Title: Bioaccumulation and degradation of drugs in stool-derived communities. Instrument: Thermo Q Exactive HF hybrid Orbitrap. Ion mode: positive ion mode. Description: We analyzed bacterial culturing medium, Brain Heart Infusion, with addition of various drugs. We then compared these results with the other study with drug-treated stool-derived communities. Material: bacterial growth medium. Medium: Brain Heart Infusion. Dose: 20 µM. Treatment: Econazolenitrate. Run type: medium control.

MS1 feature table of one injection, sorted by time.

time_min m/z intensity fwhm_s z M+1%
2.71 315.1662 4.2e6 2 - -
2.71 755.3936 4.0e6 2 1 32
2.71 343.1977 2.6e6 10 - -
2.71 214.1186 2.2e6 2 - -
2.71 278.1168 1.8e6 2 - -
2.71 381.1872 1.5e6 3 - -
2.71 84.0448 1.5e6 2 - -
2.71 333.1767 1.5e6 6 - -
2.71 646.3412 1.2e6 2 - -
2.71 121.0627 1.2e6 2 - -
2.71 635.2827 1.2e6 3 1 39
2.71 665.3138 1.1e6 2 - -
2.71 244.1658 9.9e5 2 - -
2.71 419.2428 9.6e5 2 - -
2.71 606.2987 8.1e5 2 - -
2.71 404.2141 7.8e5 3 - -
2.71 419.2138 7.7e5 4 - -
2.71 377.2034 7.5e5 4 - -
2.71 671.3510 7.5e5 2 - -
2.71 892.4469 6.9e5 2 2 110
2.71 425.1071 6.6e5 2 - -
2.71 344.1347 6.0e5 4 - -
2.71 432.2458 5.6e5 4 - -
2.71 251.1141 5.6e5 4 - -
2.71 672.3552 5.2e5 2 - -
2.71 503.2827 4.7e5 3 - -
2.71 448.2408 4.5e5 3 - -
2.71 603.2812 4.5e5 2 - -
2.71 489.2684 4.5e5 2 - -
2.71 470.3343 4.4e5 3 - -
2.71 330.1664 4.0e5 4 - -
2.71 533.2931 3.7e5 2 - -
2.71 61.7816 3.6e5 4 - -
2.71 70.0352 3.4e5 2 - -
2.72 466.2275 3.9e6 3 1 19
2.72 348.1767 3.4e6 4 1 17
2.72 184.0717 3.0e6 2 - -
2.72 456.3183 2.2e6 3 1 26
2.72 311.1237 1.7e6 2 - -
2.72 368.2302 1.3e6 2 - -
2.72 288.1555 1.2e6 2 - -
2.72 373.2561 1.1e6 2 - -
2.72 545.2357 1.1e6 2 - -
2.72 879.4559 9.4e5 2 1 52
2.72 506.2343 9.2e5 3 - -
2.72 529.2982 8.5e5 3 - -
2.72 513.3398 8.2e5 3 - -
2.72 413.2031 7.2e5 3 - -
2.72 577.3348 7.0e5 2 - -
2.72 296.1242 6.2e5 2 - -
2.72 393.1786 5.8e5 2 - -
2.72 143.0816 4.9e5 2 - -
2.72 384.1766 4.9e5 2 - -
2.72 563.3036 4.7e5 3 - -
2.72 485.2722 4.3e5 7 - -
2.72 504.2663 4.2e5 4 - -
2.72 259.1407 3.9e5 2 - -
2.72 369.1760 3.9e5 6 - -
2.72 278.1238 3.7e5 5 - -
2.72 371.1929 3.5e5 4 - -
2.72 304.1504 4.0e6 3 1 14
2.72 134.0813 1.7e6 2 - -
2.72 95.0607 1.5e6 2 - -
2.72 422.2135 1.5e6 3 - -
2.72 337.1607 1.3e6 3 - -
2.72 359.1927 1.1e6 3 - -
2.72 361.2084 1.0e6 6 - -
2.72 421.2560 7.8e5 2 - -
2.72 297.1083 7.4e5 2 - -
2.72 272.1242 6.9e5 2 - -
2.72 152.0568 6.1e5 2 - -
2.72 260.1245 5.8e5 4 - -
2.72 458.3087 4.8e5 10 - -
2.72 399.2241 4.7e5 3 - -
2.72 438.2347 4.7e5 2 - -
2.72 224.1129 4.2e5 5 - -
2.72 488.3200 4.1e5 5 - -
2.72 68.3636 3.8e5 2 - -
2.72 336.1225 3.4e5 2 - -
2.72 826.5030 3.3e5 2 - -
2.73 430.2297 4.0e6 3 1 23
2.73 390.1870 3.8e6 2 1 15
2.73 571.3086 2.3e6 2 1 37
2.73 244.6472 2.3e6 2 2 31
2.73 301.1507 1.7e6 3 - -
2.73 662.3259 1.7e6 4 1 33
2.73 488.2881 1.7e6 3 - -
2.73 450.2562 1.6e6 3 - -
2.73 868.4047 1.1e6 2 - -
2.73 835.4181 7.9e5 2 - -
2.73 193.1316 7.3e5 4 - -
2.73 282.1816 7.2e5 2 - -
2.73 609.2284 5.9e5 2 - -
2.73 263.1507 4.0e5 2 - -
2.73 193.0642 3.9e5 2 - -
2.73 382.1609 3.7e5 4 - -
2.73 180.1496 3.3e5 3 - -
2.74 376.1717 2.8e6 5 - -
2.74 528.2664 2.2e6 3 1 24
2.74 416.2868 1.3e6 5 1 25
2.74 458.2248 1.2e6 3 - -
2.74 284.1969 9.8e5 2 - -
2.74 386.2036 6.8e5 4 - -
2.74 387.1512 6.4e5 2 - -
2.74 234.1239 5.5e5 2 - -
2.74 239.1139 5.4e5 5 - -
2.74 638.4236 5.3e5 3 - -
2.74 567.2765 5.0e5 2 - -
2.74 472.2045 5.0e5 3 - -
2.74 280.1670 4.5e5 4 - -
2.74 269.1245 4.2e5 8 - -
2.74 302.5186 3.8e5 2 - -
2.74 357.1771 3.5e6 2 1 24
2.74 91.5521 2.4e6 2 - -
2.74 110.0715 2.2e6 3 - -
2.74 212.1758 1.8e6 2 - -
2.74 157.0973 1.7e6 2 - -
2.74 91.5540 1.7e6 2 - -
2.74 251.1504 1.6e6 2 - -
2.74 478.2301 1.4e6 2 1 19
2.74 559.3275 1.0e6 5 1 32
2.74 516.2669 9.7e5 3 - -
2.74 393.2500 8.0e5 2 - -
2.74 338.1352 7.5e5 2 - -
2.74 288.1667 6.8e5 3 - -
2.74 227.1391 5.5e5 4 - -
2.74 322.1434 5.2e5 2 - -
2.74 223.1554 5.0e5 2 - -
2.74 451.2651 4.9e5 5 - -
2.74 235.1191 4.7e5 13 - -
2.74 388.1954 4.6e5 2 - -
2.74 354.0791 4.4e5 2 - -
2.74 91.8030 4.2e5 2 - -
2.74 145.5789 3.4e5 2 - -
2.74 91.8048 3.4e5 2 - -
2.75 310.1400 3.0e6 2 1 17
2.75 595.3206 2.3e6 2 1 21
2.75 129.1024 1.3e6 2 - -
2.75 543.2774 1.2e6 3 1 31
2.75 316.1506 1.1e6 3 - -
2.75 275.1351 1.1e6 2 - -
2.75 218.1138 1.0e6 4 - -
2.75 474.3290 8.2e5 3 - -
2.75 64.7019 8.0e5 2 - -
2.75 284.1220 7.6e5 2 - -
2.75 279.1456 7.0e5 3 - -
2.75 654.8622 5.4e5 2 2 64
2.75 64.7030 4.5e5 2 - -
2.75 264.1014 3.5e5 2 - -
2.75 476.2622 3.3e5 2 - -
2.76 573.3146 2.3e6 2 1 31
2.76 231.1108 1.8e6 2 - -
2.76 263.1141 1.3e6 2 - -
2.76 375.2392 1.0e6 2 - -
2.76 459.2207 1.0e6 2 - -
2.76 659.3361 9.7e5 2 - -
2.76 515.2829 8.0e5 6 - -
2.76 562.2728 6.4e5 4 - -
2.76 242.1249 6.2e5 2 - -
2.76 326.1347 5.8e5 3 - -
2.76 265.1298 5.7e5 4 - -
2.76 490.2513 4.7e5 3 - -
2.76 502.3230 4.3e5 2 - -
2.76 557.2932 3.9e5 5 - -
2.76 674.2994 3.8e5 2 - -
2.76 291.6661 3.3e5 2 - -
2.77 336.2283 4.1e6 2 1 19
2.77 374.6889 3.7e6 2 - -
2.77 142.0976 3.5e6 2 - -
2.77 437.2509 3.3e6 5 - -
2.77 375.1881 3.0e6 5 - -
2.77 360.1502 2.6e6 2 - -
2.77 345.2499 2.5e6 2 1 20
2.77 422.2497 2.1e6 2 - -
2.77 357.2498 2.1e6 5 - -
2.77 557.3660 1.8e6 2 1 31
2.77 687.3331 1.7e6 2 2 73
2.77 118.0653 1.5e6 4 - -
2.77 287.1172 1.3e6 2 - -
2.77 124.0871 1.1e6 13 - -
2.77 446.2250 1.0e6 5 - -
2.77 499.2594 8.1e5 3 2 62
2.77 254.6478 8.1e5 2 - -
2.77 410.1587 5.6e5 2 - -
2.77 484.2659 5.0e5 2 - -
2.77 447.2089 4.9e5 5 - -
2.77 761.3817 4.8e5 2 - -
2.77 601.3190 4.0e5 2 - -
2.77 272.1355 4.7e6 2 - -
2.77 334.1610 4.5e6 3 1 18
2.77 465.1655 4.5e6 2 1 19
2.77 368.2299 2.5e6 2 1 22
2.77 233.1498 2.4e6 2 - -
2.77 188.0352 1.7e6 2 - -
2.77 304.1616 1.4e6 2 - -
2.77 653.3618 1.4e6 2 - -
2.77 722.3176 1.4e6 3 1 36
2.77 357.1883 1.4e6 2 - -
2.77 180.0867 1.1e6 4 - -
2.77 170.1653 9.2e5 2 - -
